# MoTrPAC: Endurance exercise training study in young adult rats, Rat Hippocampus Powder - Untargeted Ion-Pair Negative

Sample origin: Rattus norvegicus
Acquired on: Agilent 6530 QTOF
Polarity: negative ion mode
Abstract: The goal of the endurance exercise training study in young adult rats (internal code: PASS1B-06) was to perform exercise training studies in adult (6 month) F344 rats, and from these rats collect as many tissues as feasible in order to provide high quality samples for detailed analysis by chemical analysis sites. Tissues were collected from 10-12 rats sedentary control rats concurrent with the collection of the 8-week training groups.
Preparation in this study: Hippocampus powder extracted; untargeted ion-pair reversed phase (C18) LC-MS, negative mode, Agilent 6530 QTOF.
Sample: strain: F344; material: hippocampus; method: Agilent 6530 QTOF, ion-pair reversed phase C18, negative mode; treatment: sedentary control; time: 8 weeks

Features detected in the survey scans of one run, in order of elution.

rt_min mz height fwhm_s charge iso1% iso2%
9.12 1029.223 1.4e3 7 1 58 -
9.12 903.170 1.3e3 6 - - -
9.12 661.127 1.3e3 7 - - -
9.12 909.224 9.1e2 7 - - -
9.14 485.102 1.6e3 7 - - -
9.16 279.010 1.8e3 7 - - -
9.16 762.067 1.4e3 7 - - -
9.16 1097.251 9.2e2 5 - - -
9.19 117.020 2.7e3 9 - - -
9.19 1192.183 9.1e2 7 - - -
9.21 397.037 1.8e3 7 - - -
9.21 564.064 9.4e2 9 - - -
9.22 304.061 2.5e3 6 - - -
9.22 1033.215 2.5e3 5 1 42 -
9.22 769.090 1.8e3 6 1 62 -
9.22 350.037 9.8e2 4 - - -
9.22 958.142 9.0e2 4 - - -
9.24 1055.196 3.8e3 5 1 46 -
9.24 654.081 3.0e3 5 - - -
9.24 632.100 3.0e3 5 - - -
9.24 768.128 2.2e3 6 - - -
9.24 865.116 2.1e3 5 - - -
9.24 236.023 1.8e3 8 - - -
9.24 1077.175 1.8e3 6 1 46 -
9.24 557.091 1.7e3 6 - - -
9.24 676.066 1.5e3 4 - - -
9.24 747.106 1.1e3 5 - - -
9.24 1076.152 1.1e3 7 - - -
9.26 866.142 2.4e3 8 1 49 -
9.26 421.065 2.4e3 6 - - -
9.26 790.108 1.4e3 8 - - -
9.26 887.099 1.2e3 4 - - -
9.26 558.060 1.1e3 5 - - -
9.26 443.043 1.1e3 5 - - -
9.26 1099.154 1.1e3 5 - - -
9.27 1079.175 3.7e3 4 1 45 -
9.27 868.140 3.4e3 5 - - -
9.27 1035.210 3.1e3 4 1 32 -
9.27 1101.154 1.6e3 4 1 39 -
9.27 888.123 1.0e3 9 - - -
9.27 210.029 1.0e3 5 - - -
9.29 720.099 2.0e3 5 - - -
9.29 322.045 2.0e3 5 - - -
9.29 783.093 1.7e3 4 - - -
9.29 717.124 1.6e3 5 - - -
9.29 931.134 1.6e3 5 - - -
9.29 890.123 9.7e2 6 - - -
9.31 859.070 4.0e3 4 - - -
9.31 711.031 2.9e3 4 - - -
9.31 61.989 2.3e3 8 - - -
9.31 711.108 1.1e3 4 - - -
9.31 951.132 1.1e3 5 - - -
9.32 689.047 3.9e3 5 1 24 -
9.32 672.008 3.6e3 5 - - -
9.32 669.034 2.8e3 4 - - -
9.32 820.049 2.6e3 5 - - -
9.32 1197.047 2.3e3 9 1 38 -
9.32 796.009 1.2e3 8 - - -
9.32 603.002 9.7e2 4 - - -
9.34 1177.199 1.6e3 9 1 59 -
9.34 934.095 9.8e2 10 1 52 -
9.36 133.014 3.0e3 4 - - -
9.36 1054.019 1.8e3 6 - - -
9.36 1169.054 1.3e3 4 - - -
9.37 664.974 1.7e3 4 - - -
9.37 810.168 1.4e3 6 - - -
9.37 685.005 1.3e3 7 - - -
9.37 1003.072 1.1e3 9 - - -
9.37 1010.076 9.3e2 4 1 63 -
9.37 726.031 8.8e2 11 - - -
9.39 778.047 2.2e3 6 - - -
9.39 823.083 1.9e3 7 1 44 -
9.39 912.113 1.2e3 13 - - -
9.41 819.072 3.4e3 8 1 30 22
9.41 994.118 2.2e3 7 1 51 -
9.42 975.112 1.4e3 11 - - -
9.42 643.119 1.1e3 6 - - -
9.42 995.288 1.0e3 7 - - -
9.42 998.106 9.2e2 5 - - -
9.44 1036.318 1.0e3 8 - - -
9.44 405.008 9.5e2 10 - - -
9.46 346.056 2.6e3 15 - - -
9.46 742.114 2.0e3 8 - - -
9.46 1016.097 1.9e3 10 1 56 -
9.46 890.136 1.0e3 5 - - -
9.47 931.159 2.0e3 6 - - -
9.47 841.058 1.6e3 8 - - -
9.47 732.068 1.3e3 9 1 33 -
9.47 1038.081 1.3e3 13 1 58 -
9.47 954.138 1.3e3 11 - - -
9.49 1095.043 4.2e3 14 1 31 -
9.49 499.129 1.9e3 7 - - -
9.51 521.105 2.9e3 11 - - -
9.51 580.057 2.2e3 11 - - -
9.51 976.117 9.8e2 11 - - -
9.52 387.044 2.8e3 6 - - -
9.52 759.113 2.1e3 6 1 30 -
9.52 740.118 1.7e3 6 - - -
9.52 1044.090 1.6e3 11 - - -
9.52 505.062 1.5e3 6 - - -
9.52 1020.088 1.4e3 5 - - -
9.52 821.054 1.3e3 5 - - -
9.52 602.040 1.3e3 12 - - -
9.52 915.166 1.2e3 5 - - -
9.52 831.075 1.1e3 5 - - -
9.52 546.105 9.4e2 11 - - -
9.54 1028.106 4.3e3 5 1 40 22
9.54 1004.117 4.1e3 6 - - -
9.54 1000.110 3.6e3 5 1 34 24
9.54 415.036 3.0e3 8 1 20 -
9.54 612.065 2.2e3 6 - - -
9.54 937.150 1.9e3 5 1 32 -
9.54 130.051 1.9e3 9 - - -
9.54 688.059 1.6e3 6 - - -
9.54 543.087 1.6e3 10 - - -
9.54 710.041 1.4e3 7 - - -
9.54 1178.140 1.3e3 6 - - -
9.54 929.055 1.2e3 5 - - -
9.54 907.072 1.1e3 6 - - -
9.54 823.055 1.1e3 4 - - -
9.54 88.041 1.0e3 11 - - -
9.54 978.119 1.0e3 8 - - -
9.54 718.142 8.8e2 6 - - -
9.56 1026.099 1.7e3 8 1 33 -
9.56 273.967 1.6e3 5 - - -
9.56 998.097 1.2e3 7 - - -
9.56 686.124 1.2e3 8 - - -
9.56 435.119 1.1e3 8 - - -
9.56 409.020 1.0e3 9 - - -
9.56 959.129 9.4e2 6 - - -
9.56 491.027 9.3e2 6 - - -
9.56 1197.132 9.3e2 4 - - -
9.56 654.132 9.3e2 6 - - -
9.57 653.079 1.9e3 6 - - -
9.57 450.031 8.8e2 6 - - -
9.59 456.048 3.0e3 6 1 26 -
9.59 675.061 1.8e3 4 - - -
9.59 478.032 1.4e3 5 - - -
9.59 415.097 1.2e3 5 - - -
9.59 610.057 9.5e2 8 - - -
9.61 974.105 3.1e3 3 - - -
9.61 996.090 2.8e3 4 1 34 -
9.61 1193.114 1.5e3 5 - - -
9.61 1191.104 1.5e3 5 - - -
9.61 673.052 9.8e2 6 - - -
9.62 1147.146 2.7e3 5 1 40 20
9.62 1169.128 2.5e3 5 1 53 44
9.62 1170.212 9.9e2 10 - - -
9.64 1183.080 4.0e3 6 1 52 25
9.64 525.019 3.8e3 6 1 13 -
9.64 1084.093 3.1e3 6 1 30 -
9.64 878.050 1.8e3 6 - - -
9.64 1177.068 1.8e3 5 1 43 24
9.64 662.049 1.5e3 6 - - -
9.64 799.057 1.5e3 6 - - -
9.64 862.053 1.5e3 5 - - -
9.64 905.126 1.4e3 6 1 63 -
9.64 1155.086 1.3e3 6 1 49 -
9.64 961.084 1.3e3 6 - - -
9.64 900.034 9.3e2 4 - - -
9.66 788.068 3.9e3 6 1 45 28
9.66 382.100 3.9e3 7 1 17 -
9.66 665.025 3.1e3 8 - - -
9.66 810.050 3.0e3 5 1 32 16
9.66 856.071 2.9e3 6 1 35 -
9.66 1106.074 1.7e3 4 1 38 -
9.66 832.032 1.3e3 5 1 55 -
9.66 591.095 1.3e3 7 - - -
9.66 576.073 1.0e3 5 - - -
9.67 665.066 4.1e3 8 1 28 13
9.67 718.041 3.8e3 5 1 27 -
9.67 1067.034 2.1e3 7 1 39 -
9.67 639.048 2.0e3 5 - - -
9.67 135.030 1.9e3 6 - - -
9.67 687.050 1.7e3 7 - - -
9.67 1040.047 1.3e3 20 - - -
9.67 661.029 1.1e3 6 - - -
9.67 1039.041 9.7e2 6 - - -
9.69 207.015 2.7e3 8 - - -
9.69 968.043 2.3e3 4 - - -
9.69 740.025 1.7e3 5 - - -
9.69 672.021 1.5e3 7 - - -
9.69 548.977 1.1e3 7 - - -
9.71 962.068 3.4e3 6 1 32 -
9.71 678.097 2.7e3 8 1 39 -
9.71 1006.030 1.3e3 4 - - -
9.71 1108.092 9.6e2 6 - - -
9.72 929.006 3.3e3 6 1 35 -
9.72 868.000 3.3e3 5 1 38 -
9.72 402.995 3.3e3 7 - - -
9.72 526.996 2.3e3 9 - - -
9.72 464.000 2.1e3 7 - - -
9.72 889.984 1.5e3 6 1 43 -
9.72 146.966 1.1e3 9 - - -
9.72 950.991 9.9e2 6 - - -
9.72 984.995 9.5e2 18 - - -
9.74 504.077 2.6e3 6 1 29 -
9.74 160.044 1.2e3 6 - - -
9.74 184.986 1.1e3 6 - - -
9.74 628.010 9.8e2 4 - - -
